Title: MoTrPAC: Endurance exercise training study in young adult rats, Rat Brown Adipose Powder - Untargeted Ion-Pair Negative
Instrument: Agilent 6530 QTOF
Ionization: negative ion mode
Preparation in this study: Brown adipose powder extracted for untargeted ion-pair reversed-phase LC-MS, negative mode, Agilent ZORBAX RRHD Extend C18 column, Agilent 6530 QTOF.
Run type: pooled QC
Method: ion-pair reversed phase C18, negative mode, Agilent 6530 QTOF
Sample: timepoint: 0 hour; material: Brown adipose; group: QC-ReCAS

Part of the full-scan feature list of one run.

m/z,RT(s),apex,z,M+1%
1189.006,871,2.7e3,-,-
1148.987,871,2.1e3,-,-
965.997,871,2.0e3,-,-
388.232,872,7.5e3,1,21
297.234,872,6.7e3,-,-
291.186,872,3.4e3,-,-
1127.004,872,1.8e3,-,-
1153.013,872,1.8e3,-,-
283.229,874,3.8e3,-,-
494.277,874,3.5e3,-,-
581.314,874,2.6e3,-,-
1124.982,874,2.0e3,-,-
1160.912,875,5.5e3,-,-
496.293,876,6.7e3,-,-
1075.943,876,6.4e3,-,-
822.009,876,3.6e3,-,-
489.349,876,3.5e3,-,-
227.194,877,4.1e3,-,-
527.308,877,3.2e3,-,-
570.311,877,2.8e3,-,-
631.289,877,2.4e3,-,-
801.242,877,2.3e3,-,-
602.317,877,2.2e3,-,-
1043.988,877,2.1e3,-,-
279.154,878,7.0e3,-,-
1064.430,878,4.0e3,1,63
754.500,878,4.0e3,1,37
730.597,878,3.4e3,1,54
752.475,878,3.2e3,1,57
1071.181,878,3.2e3,-,-
745.445,878,3.1e3,-,-
374.153,878,3.0e3,-,-
483.111,878,3.0e3,-,-
817.257,878,2.7e3,-,-
844.924,878,2.3e3,-,-
1156.156,878,2.3e3,-,-
518.254,878,1.8e3,-,-
824.530,879,5.6e3,-,-
986.208,879,3.8e3,1,59
810.573,879,3.4e3,-,-
565.317,879,2.6e3,-,-
554.436,879,2.5e3,-,-
497.296,879,2.4e3,-,-
62.986,879,2.3e3,-,-
293.169,879,2.2e3,-,-
399.306,879,2.1e3,-,-
607.359,879,2.0e3,-,-
609.314,879,1.9e3,-,-
493.321,879,1.8e3,-,-
734.391,880,4.3e3,-,-
1149.405,880,3.3e3,-,-
979.458,880,3.1e3,-,-
411.081,880,2.2e3,-,-
1070.183,882,7.4e3,-,-
825.534,882,3.5e3,1,51
1072.185,882,2.1e3,-,-
1108.023,882,2.0e3,-,-
1146.024,882,1.9e3,-,-
1002.016,882,1.7e3,-,-
600.315,883,2.9e3,-,-
554.285,883,2.4e3,-,-
659.325,883,2.2e3,-,-
1098.014,883,2.1e3,-,-
1076.971,883,1.9e3,-,-
1168.010,884,1.9e3,-,-
1130.029,885,1.9e3,-,-
143.989,886,2.4e3,-,-
495.328,886,1.8e3,-,-
911.764,887,6.8e3,-,-
826.787,887,6.4e3,-,-
522.303,887,6.0e3,1,33
996.741,887,5.5e3,-,-
249.185,887,5.2e3,-,-
1081.719,887,4.2e3,-,-
1166.696,887,3.6e3,-,-
1038.018,887,2.9e3,-,-
953.038,887,2.7e3,-,-
568.269,887,2.5e3,-,-
822.610,887,2.2e3,-,-
868.063,887,2.0e3,-,-
1123.004,887,2.0e3,-,-
557.427,888,5.9e3,1,32
545.276,888,4.0e3,1,38
595.290,888,3.5e3,-,-
299.259,888,3.4e3,-,-
561.357,888,2.9e3,-,-
573.323,888,2.5e3,-,-
629.244,888,2.3e3,-,-
497.315,888,2.3e3,-,-
493.338,888,2.1e3,-,-
402.262,888,2.1e3,-,-
467.308,888,1.8e3,-,-
920.028,889,7.0e3,1,31
829.297,889,5.1e3,1,37
1174.965,889,4.6e3,-,-
914.274,889,2.9e3,-,-
626.341,889,2.8e3,-,-
667.097,889,2.2e3,-,-
1006.010,889,2.1e3,-,-
492.165,889,2.1e3,-,-
